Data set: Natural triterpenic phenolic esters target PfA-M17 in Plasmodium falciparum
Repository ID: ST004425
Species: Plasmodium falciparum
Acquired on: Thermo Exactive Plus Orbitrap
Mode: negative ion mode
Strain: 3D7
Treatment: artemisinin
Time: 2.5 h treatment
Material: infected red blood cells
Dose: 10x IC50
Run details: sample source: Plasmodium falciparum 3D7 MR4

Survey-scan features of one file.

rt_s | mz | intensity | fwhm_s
676 | 213.037 | 3.6e5 | 49
677 | 234.105 | 2.5e6 | 9
679 | 230.175 | 1.8e6 | 120
680 | 232.118 | 4.0e6 | 20
680 | 234.105 | 2.8e6 | 5
680 | 223.019 | 2.1e6 | 5
680 | 173.100 | 3.9e5 | 21
685 | 233.096 | 3.6e5 | 16
688 | 223.019 | 1.9e6 | 4
690 | 200.165 | 2.3e6 | 3
690 | 219.086 | 2.0e6 | 64
690 | 209.058 | 1.7e6 | 59
690 | 217.002 | 1.4e6 | 19
690 | 262.128 | 1.2e6 | 37
690 | 173.128 | 9.0e5 | 182
690 | 211.055 | 5.8e5 | 59
693 | 228.196 | 1.3e6 | 40
696 | 339.038 | 1.1e6 | 8
697 | 158.024 | 1.1e6 | 8
697 | 173.100 | 5.1e5 | 9
698 | 208.074 | 3.6e5 | 47
699 | 171.066 | 4.8e5 | 10
705 | 117.055 | 8.5e5 | 36
705 | 116.928 | 3.1e6 | 4
705 | 129.055 | 2.3e6 | 5
705 | 389.300 | 4.0e5 | 39
705 | 211.058 | 3.8e5 | 7
706 | 172.900 | 1.6e6 | 3
706 | 114.092 | 1.1e6 | 42
706 | 218.102 | 7.9e5 | 7
706 | 201.168 | 5.2e5 | 31
706 | 117.928 | 4.0e5 | 8
706 | 130.943 | 2.2e6 | 8
706 | 174.898 | 2.0e6 | 3
707 | 160.935 | 6.1e5 | 9
708 | 346.054 | 1.3e6 | 5
708 | 116.928 | 3.2e6 | 5
709 | 172.900 | 2.8e6 | 4
709 | 174.898 | 2.8e6 | 3
709 | 352.157 | 4.1e5 | 7
712 | 202.107 | 6.3e5 | 23
713 | 234.105 | 2.9e6 | 28
713 | 277.128 | 6.7e5 | 60
718 | 245.033 | 4.2e5 | 53
719 | 294.253 | 1.2e6 | 9
719 | 261.037 | 3.6e6 | 5
720 | 209.040 | 4.7e5 | 47
720 | 341.316 | 4.6e5 | 6
720 | 141.053 | 3.8e5 | 78
720 | 216.159 | 1.8e6 | 37
720 | 251.050 | 1.4e6 | 53
720 | 246.133 | 4.0e5 | 115
722 | 276.216 | 5.7e5 | 14
723 | 228.159 | 7.5e5 | 186
723 | 279.081 | 7.4e5 | 48
723 | 181.071 | 5.7e5 | 216
723 | 141.055 | 7.9e5 | 26
723 | 259.021 | 3.8e5 | 6
726 | 330.227 | 3.6e5 | 11
726 | 185.006 | 1.4e6 | 5
726 | 213.037 | 1.3e6 | 6
726 | 124.985 | 5.6e5 | 6
726 | 228.995 | 5.4e5 | 4
726 | 207.014 | 5.2e5 | 4
727 | 248.032 | 4.4e5 | 6
728 | 200.165 | 2.3e6 | 2
729 | 117.019 | 1.3e6 | 2
730 | 121.029 | 3.7e5 | 6
731 | 200.165 | 3.1e6 | 3
732 | 150.055 | 3.5e5 | 26
733 | 199.021 | 9.0e5 | 5
733 | 227.053 | 4.4e5 | 5
735 | 343.258 | 5.8e5 | 9
737 | 212.128 | 9.4e5 | 6
737 | 174.112 | 9.0e5 | 172
740 | 234.133 | 2.2e6 | 68
740 | 262.164 | 1.3e6 | 56
740 | 229.191 | 2.3e6 | 53
740 | 114.092 | 1.3e6 | 26
740 | 185.021 | 4.1e5 | 53
741 | 235.117 | 1.2e6 | 241
743 | 131.071 | 3.6e5 | 24
746 | 129.055 | 1.2e6 | 26
746 | 247.117 | 4.2e5 | 59
747 | 285.217 | 6.8e5 | 8
747 | 173.100 | 6.6e5 | 68
747 | 345.238 | 5.1e5 | 8
747 | 289.212 | 2.9e6 | 73
747 | 317.243 | 8.3e5 | 47
747 | 198.082 | 5.1e5 | 44
747 | 284.222 | 4.5e5 | 12
748 | 344.242 | 8.4e5 | 9
748 | 217.107 | 1.6e6 | 208
750 | 240.159 | 1.1e6 | 7
751 | 263.149 | 1.3e6 | 59
751 | 303.191 | 6.3e5 | 6
752 | 149.062 | 7.2e5 | 47
753 | 177.076 | 3.2e6 | 15
753 | 161.081 | 4.5e5 | 27
754 | 245.138 | 8.6e5 | 46
754 | 270.170 | 7.9e5 | 416
756 | 299.269 | 8.7e5 | 8
757 | 192.095 | 2.9e6 | 3
757 | 359.290 | 9.7e5 | 9
757 | 247.056 | 5.0e5 | 6
757 | 150.092 | 4.9e5 | 5
758 | 300.216 | 5.2e5 | 25
759 | 191.088 | 7.4e5 | 3
760 | 182.045 | 3.5e5 | 6
761 | 138.055 | 7.2e5 | 6
761 | 191.095 | 7.1e5 | 10
761 | 191.087 | 7.2e5 | 2
762 | 275.087 | 4.4e5 | 6
763 | 177.076 | 3.3e6 | 9
763 | 328.248 | 1.2e6 | 10
764 | 244.190 | 3.8e6 | 36
765 | 244.154 | 3.6e6 | 13
765 | 285.253 | 5.8e5 | 15
765 | 268.227 | 4.2e5 | 13
767 | 177.076 | 3.1e6 | 3
767 | 131.034 | 2.0e6 | 15
769 | 273.094 | 4.0e5 | 18
769 | 243.170 | 4.0e5 | 10
769 | 187.060 | 4.3e5 | 7
770 | 191.096 | 7.1e5 | 15
770 | 247.128 | 4.2e5 | 46
770 | 177.076 | 3.0e6 | 3
770 | 320.234 | 9.9e5 | 7
770 | 499.446 | 5.6e5 | 7
771 | 372.310 | 1.5e6 | 7
772 | 284.258 | 2.5e6 | 8
772 | 513.461 | 4.1e5 | 7
772 | 214.108 | 3.9e5 | 37
773 | 227.175 | 1.4e6 | 17
774 | 263.211 | 3.9e5 | 8
774 | 132.029 | 3.7e6 | 5
774 | 257.038 | 6.0e5 | 6
775 | 172.097 | 3.8e6 | 9
775 | 141.055 | 1.7e6 | 14
775 | 206.117 | 6.8e5 | 6
775 | 186.113 | 4.7e5 | 108
776 | 161.045 | 7.1e5 | 8
777 | 219.086 | 9.3e5 | 20
777 | 259.209 | 7.1e5 | 25
777 | 178.123 | 5.5e5 | 7
778 | 227.212 | 4.9e5 | 9
778 | 331.222 | 4.8e5 | 11
779 | 177.076 | 2.6e6 | 3
779 | 115.039 | 7.2e5 | 20
780 | 218.138 | 3.6e6 | 3
780 | 287.233 | 4.9e5 | 9
781 | 285.217 | 3.6e6 | 8
781 | 202.107 | 2.9e6 | 14
781 | 321.193 | 1.1e6 | 8
781 | 373.269 | 8.0e5 | 8
781 | 327.227 | 4.2e5 | 12
782 | 147.065 | 9.5e5 | 19
782 | 310.198 | 8.2e5 | 27
782 | 262.128 | 1.5e6 | 24
782 | 238.084 | 4.0e5 | 19
783 | 157.050 | 1.2e6 | 14
783 | 290.159 | 6.8e5 | 118
783 | 342.227 | 4.1e5 | 121
784 | 133.013 | 3.0e6 | 2
784 | 359.253 | 7.6e5 | 16
784 | 282.206 | 6.7e5 | 37
784 | 303.227 | 4.9e5 | 22
784 | 184.097 | 3.9e5 | 55
784 | 404.300 | 3.5e5 | 28
785 | 313.212 | 4.3e5 | 8
785 | 299.232 | 8.3e5 | 12
788 | 115.003 | 2.6e6 | 6
788 | 315.227 | 5.9e5 | 10
788 | 387.321 | 4.1e5 | 32
789 | 290.196 | 7.7e5 | 16
789 | 306.065 | 5.0e5 | 6
789 | 290.213 | 1.5e6 | 25
789 | 633.123 | 1.2e6 | 7
792 | 117.055 | 2.0e6 | 21
792 | 129.019 | 8.7e5 | 6
792 | 218.138 | 3.7e6 | 12
792 | 274.165 | 2.6e6 | 18
793 | 145.086 | 3.9e6 | 2
794 | 159.065 | 3.7e6 | 14
794 | 174.956 | 2.4e6 | 17
794 | 338.065 | 1.4e6 | 5
794 | 173.044 | 3.7e5 | 7
795 | 197.078 | 2.9e6 | 25
795 | 304.175 | 2.3e6 | 65
795 | 332.206 | 8.5e5 | 50
795 | 279.081 | 4.5e5 | 19
795 | 154.087 | 1.1e6 | 82
796 | 145.086 | 3.8e6 | 6
796 | 354.060 | 2.2e6 | 6
796 | 280.131 | 7.0e5 | 46
797 | 268.190 | 8.4e5 | 37
797 | 376.041 | 3.5e5 | 6
797 | 259.128 | 7.5e5 | 5
798 | 256.190 | 1.4e6 | 25
799 | 218.138 | 3.9e6 | 7
799 | 219.086 | 8.2e5 | 5
799 | 242.211 | 3.8e6 | 20
799 | 174.956 | 3.4e6 | 5
799 | 156.102 | 2.2e6 | 52
800 | 304.228 | 4.3e5 | 21
800 | 112.985 | 5.9e5 | 11
800 | 286.237 | 3.8e5 | 13
801 | 174.040 | 3.6e5 | 6
801 | 219.123 | 4.2e5 | 45
802 | 261.071 | 3.8e6 | 6
802 | 275.087 | 9.9e5 | 5
802 | 243.214 | 6.1e5 | 19
803 | 219.086 | 8.8e5 | 21
804 | 129.019 | 3.4e6 | 7
804 | 188.056 | 1.1e6 | 5
804 | 231.061 | 8.7e5 | 5
804 | 245.076 | 5.7e5 | 5
804 | 218.138 | 3.9e6 | 8
804 | 191.087 | 6.8e5 | 7
804 | 230.138 | 4.3e5 | 94
805 | 191.087 | 1.0e6 | 9
806 | 190.054 | 4.1e5 | 5
807 | 187.097 | 1.5e6 | 6
807 | 272.222 | 5.9e5 | 25
807 | 383.190 | 3.7e5 | 7
808 | 273.094 | 6.4e5 | 10
808 | 131.071 | 1.5e6 | 17
808 | 266.211 | 3.9e5 | 14
809 | 161.045 | 8.6e5 | 7
809 | 275.168 | 5.4e5 | 42
811 | 314.232 | 7.5e5 | 16
811 | 187.060 | 4.6e5 | 10
811 | 218.138 | 3.8e6 | 6
811 | 528.265 | 1.7e6 | 6
811 | 344.279 | 1.5e6 | 11
811 | 316.211 | 1.1e6 | 10
811 | 243.122 | 7.3e5 | 11
811 | 185.081 | 5.2e5 | 16
812 | 286.164 | 9.3e5 | 22
812 | 158.081 | 8.8e5 | 12
812 | 157.086 | 6.6e5 | 210
812 | 128.017 | 4.8e5 | 5
812 | 345.238 | 9.8e5 | 9
812 | 341.315 | 7.5e5 | 7
813 | 214.144 | 7.7e5 | 26
813 | 345.274 | 6.6e5 | 21
813 | 285.217 | 5.4e5 | 9
814 | 299.232 | 1.1e6 | 21
814 | 401.336 | 1.1e6 | 8
814 | 341.243 | 8.9e5 | 10
814 | 227.175 | 8.8e5 | 13
814 | 369.274 | 8.4e5 | 10
814 | 297.217 | 7.1e5 | 14
814 | 144.102 | 4.4e5 | 29
814 | 219.149 | 3.9e5 | 7
815 | 210.149 | 1.6e6 | 10
815 | 218.138 | 3.8e6 | 6
815 | 145.050 | 2.4e6 | 6
815 | 320.206 | 5.4e5 | 22
815 | 357.274 | 4.1e5 | 83
816 | 289.164 | 2.4e6 | 22
816 | 302.196 | 1.1e6 | 31
816 | 142.086 | 9.8e5 | 25
816 | 292.175 | 7.5e5 | 26
816 | 245.033 | 4.9e5 | 12
816 | 587.027 | 3.8e5 | 5
816 | 284.185 | 3.7e5 | 12
816 | 175.060 | 3.7e5 | 11
816 | 274.165 | 3.6e6 | 28
816 | 317.195 | 6.2e5 | 21
816 | 201.024 | 4.5e5 | 10
818 | 199.006 | 8.4e5 | 6
818 | 229.056 | 4.0e5 | 11
819 | 606.071 | 2.0e6 | 6
819 | 155.071 | 1.2e6 | 12
819 | 288.180 | 1.2e6 | 72
819 | 217.002 | 7.3e5 | 11
819 | 172.133 | 6.5e5 | 14
819 | 182.118 | 5.5e5 | 16
819 | 127.076 | 5.2e5 | 34
819 | 171.065 | 4.3e5 | 20
819 | 275.149 | 5.4e5 | 112
819 | 165.102 | 3.8e5 | 13
820 | 260.149 | 1.7e6 | 32
820 | 272.149 | 4.9e5 | 12
821 | 218.138 | 3.7e6 | 3
821 | 159.065 | 3.1e6 | 5
821 | 275.016 | 2.5e6 | 5
821 | 196.937 | 2.1e6 | 8
821 | 149.008 | 1.1e6 | 5
821 | 212.128 | 1.0e6 | 14
821 | 136.076 | 8.1e5 | 7
821 | 163.024 | 7.6e5 | 5
821 | 256.958 | 5.4e5 | 8
821 | 298.201 | 3.8e5 | 32
821 | 328.248 | 3.7e5 | 18
821 | 250.120 | 3.6e5 | 32
822 | 372.901 | 1.6e6 | 4
822 | 548.864 | 1.3e6 | 72
822 | 205.034 | 1.2e6 | 4
822 | 275.087 | 3.8e5 | 5
822 | 176.959 | 3.0e6 | 2
822 | 159.065 | 2.5e6 | 3
822 | 268.131 | 1.3e6 | 11
822 | 724.827 | 4.6e5 | 46
823 | 127.585 | 1.7e6 | 2
823 | 147.029 | 7.7e5 | 5
824 | 625.854 | 4.9e5 | 30
824 | 138.970 | 3.9e5 | 2
824 | 350.910 | 3.7e6 | 7
824 | 526.865 | 1.3e6 | 7
825 | 350.907 | 4.0e6 | 6
825 | 350.930 | 3.7e6 | 5
825 | 174.892 | 1.6e6 | 5
825 | 174.973 | 1.6e6 | 2
825 | 161.081 | 1.1e6 | 9
825 | 350.935 | 8.7e5 | 6
825 | 943.383 | 7.9e5 | 6
825 | 350.739 | 5.6e5 | 5
825 | 350.873 | 5.1e5 | 2
825 | 615.365 | 4.9e5 | 7
825 | 801.817 | 3.6e5 | 13
826 | 358.904 | 2.3e6 | 9
826 | 200.952 | 2.1e6 | 6
826 | 791.328 | 1.1e6 | 5
826 | 703.347 | 8.8e5 | 7
826 | 855.402 | 7.2e5 | 6
826 | 127.585 | 2.5e6 | 8
826 | 143.070 | 1.5e6 | 7
826 | 739.389 | 1.2e6 | 8
826 | 827.371 | 1.2e6 | 8
826 | 534.868 | 1.0e6 | 8
826 | 879.310 | 6.3e5 | 5
826 | 767.420 | 5.5e5 | 3
827 | 915.352 | 1.3e6 | 6
827 | 357.908 | 6.3e5 | 9
827 | 138.970 | 5.9e5 | 4
827 | 214.968 | 5.8e5 | 9
827 | 641.319 | 4.5e5 | 6
827 | 553.337 | 4.4e5 | 7
827 | 175.286 | 3.7e5 | 6
827 | 966.789 | 1.3e6 | 6
827 | 174.627 | 7.5e5 | 5
827 | 199.956 | 5.5e5 | 16
828 | 536.911 | 1.4e6 | 5
828 | 651.408 | 6.7e5 | 9
828 | 201.411 | 6.1e5 | 11
828 | 189.076 | 8.8e5 | 7
828 | 174.976 | 6.4e5 | 6
828 | 174.970 | 5.7e5 | 11
828 | 174.967 | 5.3e5 | 9
828 | 579.793 | 4.4e5 | 14
828 | 175.208 | 3.5e5 | 5
829 | 191.019 | 2.0e6 | 5
829 | 174.972 | 1.8e6 | 3
829 | 338.987 | 6.2e5 | 6
829 | 174.932 | 6.2e5 | 8
829 | 129.055 | 4.9e5 | 4
829 | 350.869 | 4.8e5 | 2
829 | 174.965 | 3.9e5 | 7
830 | 174.938 | 1.5e6 | 2
830 | 174.892 | 9.6e5 | 14
830 | 514.950 | 3.5e5 | 7
830 | 174.939 | 1.2e6 | 3
830 | 538.861 | 7.2e5 | 6
830 | 174.942 | 7.0e5 | 5
830 | 626.842 | 6.8e5 | 5
830 | 450.879 | 6.3e5 | 6
830 | 802.805 | 4.3e5 | 5
830 | 713.836 | 3.9e5 | 28
830 | 714.823 | 3.4e5 | 6
831 | 350.909 | 2.3e6 | 3
831 | 550.840 | 1.3e6 | 6
831 | 186.934 | 1.2e6 | 6
831 | 175.020 | 9.6e5 | 3
831 | 726.803 | 8.1e5 | 6
831 | 174.893 | 7.8e5 | 4
831 | 189.039 | 6.8e5 | 5
831 | 374.877 | 3.5e6 | 6
831 | 264.950 | 6.3e5 | 6
831 | 240.159 | 3.9e5 | 9
832 | 174.979 | 5.3e5 | 11
832 | 174.933 | 4.7e5 | 16
832 | 174.626 | 3.8e5 | 3
832 | 131.071 | 2.8e6 | 4
832 | 205.034 | 1.2e6 | 6
833 | 403.830 | 1.1e6 | 35
834 | 136.076 | 1.1e6 | 7
834 | 173.081 | 3.5e6 | 5
834 | 131.071 | 3.4e6 | 5
834 | 218.138 | 3.1e6 | 3
834 | 159.065 | 1.8e6 | 15
834 | 350.909 | 1.2e6 | 5
834 | 742.065 | 4.2e5 | 5
836 | 402.993 | 3.6e5 | 6
836 | 218.138 | 3.6e6 | 7
836 | 366.982 | 1.0e6 | 6
836 | 174.113 | 4.7e5 | 57
836 | 174.969 | 4.6e5 | 2
837 | 215.183 | 1.6e6 | 13
